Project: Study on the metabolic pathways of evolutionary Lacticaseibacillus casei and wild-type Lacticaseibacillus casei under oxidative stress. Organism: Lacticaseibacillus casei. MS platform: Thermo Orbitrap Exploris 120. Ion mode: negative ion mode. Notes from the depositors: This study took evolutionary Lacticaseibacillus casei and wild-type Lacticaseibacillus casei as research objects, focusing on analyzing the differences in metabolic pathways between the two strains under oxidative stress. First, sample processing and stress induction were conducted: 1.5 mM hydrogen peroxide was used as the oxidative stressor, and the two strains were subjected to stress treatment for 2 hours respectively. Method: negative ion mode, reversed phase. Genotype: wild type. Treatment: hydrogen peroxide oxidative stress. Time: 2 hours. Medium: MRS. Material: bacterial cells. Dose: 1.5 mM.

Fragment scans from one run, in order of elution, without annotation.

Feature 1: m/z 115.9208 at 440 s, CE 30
[99.9258 4.4]
[115.9207 100.0]

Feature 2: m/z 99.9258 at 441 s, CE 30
[83.9308 2.7]
[99.9258 100.0]

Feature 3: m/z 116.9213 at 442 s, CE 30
[99.9258 100.0]

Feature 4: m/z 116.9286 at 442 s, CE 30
[99.9257 2.1]
[116.9285 100.0]

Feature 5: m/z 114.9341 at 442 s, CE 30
[97.9313 2.0]
[99.9257 1.2]
[114.9340 100.0]

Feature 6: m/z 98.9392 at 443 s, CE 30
[55.0189 0.9]
[71.0137 0.6]
[98.9392 100.0]

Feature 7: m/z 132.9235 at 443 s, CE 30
[100.9336 27.2]
[115.9207 100.0]
[132.9234 33.9]

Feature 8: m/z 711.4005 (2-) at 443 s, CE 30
[289.0469 5.6]
[535.1071 38.2]
[536.1138 8.8]
[621.3619 7.8]
[621.8535 8.9]
[664.6290 12.1]
[665.6266 6.1]
[1086.7004 6.4]
[1198.7314 9.9]
[1199.4391 5.6]
[1199.7310 51.2]
[1200.7378 100.0]
[1201.7454 41.7]
[1244.7236 5.4]

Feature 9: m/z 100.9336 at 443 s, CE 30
[99.9257 1.4]
[100.9336 100.0]

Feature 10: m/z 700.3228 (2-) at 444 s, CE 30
[147.6714 0.8]
[152.9949 0.9]
[172.6599 1.0]
[230.6037 0.8]
[303.3251 0.9]
[444.0781 1.8]
[700.3221 100.0]
[931.3327 1.0]
[956.5591 1.8]

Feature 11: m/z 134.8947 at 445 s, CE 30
[134.8683 1.8]
[134.8947 100.0]
[134.9155 0.5]
[134.9217 0.7]
[135.0310 0.6]

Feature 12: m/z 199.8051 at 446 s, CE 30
[61.9883 7.1]
[99.9258 9.2]
[162.8392 52.8]
[164.8362 46.8]
[172.8860 4.2]
[199.8050 100.0]

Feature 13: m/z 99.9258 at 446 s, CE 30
[73.0294 0.8]
[83.9312 1.6]
[99.9258 100.0]

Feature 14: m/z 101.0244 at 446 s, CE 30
[73.0295 80.8]
[101.0245 100.0]

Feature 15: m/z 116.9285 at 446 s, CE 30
[99.9258 1.9]
[116.9285 100.0]

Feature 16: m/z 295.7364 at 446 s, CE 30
[132.9006 4.6]
[134.8947 100.0]

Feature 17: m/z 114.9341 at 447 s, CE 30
[97.9313 2.0]
[114.9341 100.0]

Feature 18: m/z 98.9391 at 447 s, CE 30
[55.0189 1.4]
[71.0139 1.1]
[98.9391 100.0]

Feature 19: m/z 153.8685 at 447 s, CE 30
[82.0300 0.5]
[112.0406 1.2]
[153.8686 100.0]

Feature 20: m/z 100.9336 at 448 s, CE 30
[73.0295 0.6]
[100.9335 100.0]

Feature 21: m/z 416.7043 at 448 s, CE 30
[199.8510 19.6]
[216.8537 100.0]
[372.7147 4.1]

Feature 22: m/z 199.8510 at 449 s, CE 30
[99.9258 11.3]
[162.8392 85.4]
[164.8361 76.8]
[199.8508 100.0]

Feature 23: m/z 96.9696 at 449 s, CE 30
[78.9590 91.3]
[96.9697 100.0]

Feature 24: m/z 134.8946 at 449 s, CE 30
[134.0474 0.6]
[134.8681 2.0]
[134.8947 100.0]
[134.9158 0.5]
[134.9216 0.7]
[135.0306 0.5]

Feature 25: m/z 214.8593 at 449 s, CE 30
[114.9340 17.4]
[116.9285 19.1]
[197.8565 95.1]
[214.8592 100.0]

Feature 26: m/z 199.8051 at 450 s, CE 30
[99.9258 2.9]
[162.8392 51.9]
[164.8362 47.4]
[199.8050 100.0]

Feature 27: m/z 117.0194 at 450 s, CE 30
[99.9258 100.0]

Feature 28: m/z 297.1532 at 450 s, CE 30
[134.8947 100.0]
[135.8948 12.5]
[136.8918 35.5]
[278.8105 5.1]
[297.1530 72.0]

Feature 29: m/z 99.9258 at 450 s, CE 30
[73.0297 1.6]
[83.9311 1.8]
[99.9258 100.0]

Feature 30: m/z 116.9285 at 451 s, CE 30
[99.9258 1.9]
[116.9285 100.0]

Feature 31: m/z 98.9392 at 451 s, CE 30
[55.0189 5.4]
[71.0138 2.8]
[78.9591 1.4]
[80.9635 1.1]
[98.9391 100.0]

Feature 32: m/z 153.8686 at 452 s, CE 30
[82.0299 1.2]
[112.0403 2.0]
[131.1134 0.7]
[153.8686 100.0]

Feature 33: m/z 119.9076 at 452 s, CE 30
[59.0139 15.1]
[61.9883 6.0]
[119.9076 100.0]

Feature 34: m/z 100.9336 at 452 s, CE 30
[57.0345 0.5]
[59.0139 0.8]
[73.0295 2.3]
[100.9336 100.0]

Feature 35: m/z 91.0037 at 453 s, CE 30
[44.9982 100.0]

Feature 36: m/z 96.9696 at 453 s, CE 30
[78.9590 87.5]
[96.9695 100.0]

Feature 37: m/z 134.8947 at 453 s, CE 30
[91.9122 0.6]
[134.8946 100.0]

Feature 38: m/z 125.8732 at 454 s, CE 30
[65.8854 2.1]
[125.8733 100.0]

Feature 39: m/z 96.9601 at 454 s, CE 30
[78.9590 98.6]
[96.9603 100.0]

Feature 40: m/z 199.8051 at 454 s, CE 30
[162.8392 54.1]
[164.8362 49.5]
[199.8050 100.0]

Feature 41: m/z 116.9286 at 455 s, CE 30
[73.0295 0.9]
[99.9258 2.0]
[116.9285 100.0]

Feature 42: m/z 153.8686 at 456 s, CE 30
[41.8785 1.1]
[43.2692 1.1]
[44.8337 1.1]
[63.1176 1.1]
[82.0297 2.1]
[112.0398 1.8]
[152.2064 1.1]
[153.8686 100.0]

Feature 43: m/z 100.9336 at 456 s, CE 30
[57.0345 1.6]
[59.0138 1.9]
[73.0295 7.5]
[100.9336 100.0]

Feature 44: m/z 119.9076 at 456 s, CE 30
[59.0139 10.2]
[61.9886 3.1]
[119.9077 100.0]

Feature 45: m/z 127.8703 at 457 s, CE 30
[41.9985 6.9]
[83.9521 2.7]
[84.0460 1.9]
[84.9388 2.0]
[85.0043 2.3]
[85.0295 4.5]
[102.9469 1.7]
[127.8703 100.0]

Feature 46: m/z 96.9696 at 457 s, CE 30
[78.9590 87.5]
[96.9695 100.0]

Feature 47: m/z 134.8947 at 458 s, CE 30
[44.9982 0.8]
[65.9335 0.7]
[91.9120 3.4]
[92.0254 0.8]
[134.8947 100.0]

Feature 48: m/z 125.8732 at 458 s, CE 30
[115.0379 1.1]
[125.8733 100.0]

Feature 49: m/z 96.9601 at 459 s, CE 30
[78.9590 76.1]
[96.9603 100.0]

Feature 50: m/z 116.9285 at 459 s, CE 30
[73.0295 2.1]
[99.9258 2.2]
[116.9285 100.0]

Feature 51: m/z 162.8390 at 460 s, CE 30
[59.0138 3.9]
[73.0295 5.5]
[74.0329 4.3]
[91.0553 3.8]
[118.9928 5.9]
[119.0503 2.9]
[119.9076 5.7]
[125.8730 3.9]
[126.8734 2.1]
[127.8708 5.1]
[158.1344 1.6]
[162.8394 100.0]

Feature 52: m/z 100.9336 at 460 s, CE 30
[55.0189 0.9]
[57.0345 3.3]
[59.0138 3.9]
[73.0295 12.6]
[100.9336 100.0]

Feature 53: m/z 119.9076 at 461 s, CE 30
[45.9753 3.4]
[59.0138 12.9]
[90.0588 3.1]
[119.9076 100.0]

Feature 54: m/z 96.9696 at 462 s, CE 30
[78.9590 88.6]
[96.9695 100.0]

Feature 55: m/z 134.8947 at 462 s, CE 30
[91.9120 7.7]
[92.0254 1.7]
[134.8946 100.0]

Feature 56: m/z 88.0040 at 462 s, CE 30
[41.0032 10.2]
[43.0189 53.4]
[44.0141 13.8]
[44.9420 6.0]
[88.0041 100.0]

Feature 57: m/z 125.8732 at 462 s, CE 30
[41.0643 0.8]
[41.9984 1.1]
[89.0924 0.8]
[125.8732 100.0]

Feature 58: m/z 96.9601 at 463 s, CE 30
[78.9590 59.0]
[96.9603 100.0]

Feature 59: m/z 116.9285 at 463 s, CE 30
[73.0295 2.5]
[99.9258 2.1]
[116.9285 100.0]

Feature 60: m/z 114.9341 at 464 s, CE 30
[59.0139 1.3]
[71.0139 1.2]
[97.9315 2.7]
[114.9341 100.0]

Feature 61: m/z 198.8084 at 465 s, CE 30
[98.9567 44.8]
[107.9068 10.5]
[114.9517 24.6]
[124.9359 16.5]
[126.9518 30.1]
[135.9021 9.6]
[142.9465 81.1]
[154.9464 40.0]
[161.8427 10.4]
[162.8392 100.0]
[163.8395 31.1]
[164.8362 76.4]
[170.9415 36.2]
[198.8085 35.3]

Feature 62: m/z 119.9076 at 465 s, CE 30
[59.0139 12.2]
[61.9880 4.4]
[67.0040 3.5]
[119.9076 100.0]

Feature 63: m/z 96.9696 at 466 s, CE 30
[78.9590 90.2]
[96.9694 100.0]

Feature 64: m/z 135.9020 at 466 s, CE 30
[91.9122 100.0]
[92.9048 6.1]
[99.9258 5.2]

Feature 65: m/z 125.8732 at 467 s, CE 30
[41.9985 1.2]
[125.8733 100.0]

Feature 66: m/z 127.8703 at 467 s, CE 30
[41.9985 3.3]
[42.9966 1.4]
[44.9982 2.0]
[83.9520 1.9]
[85.0294 2.0]
[127.8703 100.0]

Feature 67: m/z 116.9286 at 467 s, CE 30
[73.0295 3.1]
[99.9258 2.1]
[116.9285 100.0]

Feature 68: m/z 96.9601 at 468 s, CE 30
[78.9590 43.2]
[96.9603 100.0]

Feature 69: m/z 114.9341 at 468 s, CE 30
[41.9987 1.0]
[59.0137 2.2]
[71.0137 1.5]
[71.0504 2.3]
[97.9314 2.0]
[114.9341 100.0]

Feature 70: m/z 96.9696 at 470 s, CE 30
[78.9590 87.4]
[96.9694 100.0]

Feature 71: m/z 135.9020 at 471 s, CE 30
[91.9121 100.0]
[92.9044 4.8]
[92.9203 10.8]
[135.9027 8.0]

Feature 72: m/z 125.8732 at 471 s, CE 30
[41.9984 1.1]
[82.0297 0.7]
[91.0169 0.8]
[125.8732 100.0]

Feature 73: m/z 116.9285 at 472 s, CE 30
[73.0295 4.1]
[99.9258 2.1]
[116.9285 100.0]

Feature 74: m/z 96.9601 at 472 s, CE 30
[78.9590 27.1]
[96.9602 100.0]

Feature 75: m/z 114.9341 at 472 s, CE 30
[41.9984 2.2]
[59.0137 3.1]
[64.0676 1.2]
[71.0138 2.1]
[71.0503 2.7]
[97.9314 3.7]
[114.9341 100.0]

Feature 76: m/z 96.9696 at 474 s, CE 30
[78.9590 89.9]
[96.9695 100.0]

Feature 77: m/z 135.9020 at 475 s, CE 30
[91.9122 100.0]
[92.9202 7.1]
[135.9044 10.0]

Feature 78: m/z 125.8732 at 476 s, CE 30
[41.9987 0.9]
[83.8793 0.9]
[84.9595 0.8]
[125.8732 100.0]

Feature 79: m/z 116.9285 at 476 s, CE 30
[73.0295 5.0]
[99.0086 0.5]
[99.9258 1.8]
[116.9285 100.0]

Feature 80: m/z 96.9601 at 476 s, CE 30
[78.9590 19.4]
[96.9601 100.0]

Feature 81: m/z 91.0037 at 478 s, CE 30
[44.9982 100.0]

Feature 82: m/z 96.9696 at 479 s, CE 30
[78.9590 91.3]
[96.9695 100.0]

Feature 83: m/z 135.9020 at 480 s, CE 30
[91.9122 100.0]
[92.9200 16.4]
[135.9031 13.5]

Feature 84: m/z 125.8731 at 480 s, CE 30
[84.9471 0.8]
[85.0914 0.7]
[125.8732 100.0]

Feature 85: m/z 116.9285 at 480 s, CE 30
[59.0138 9.7]
[73.0295 100.0]
[85.9742 4.9]
[99.0090 14.3]
[116.9284 29.9]
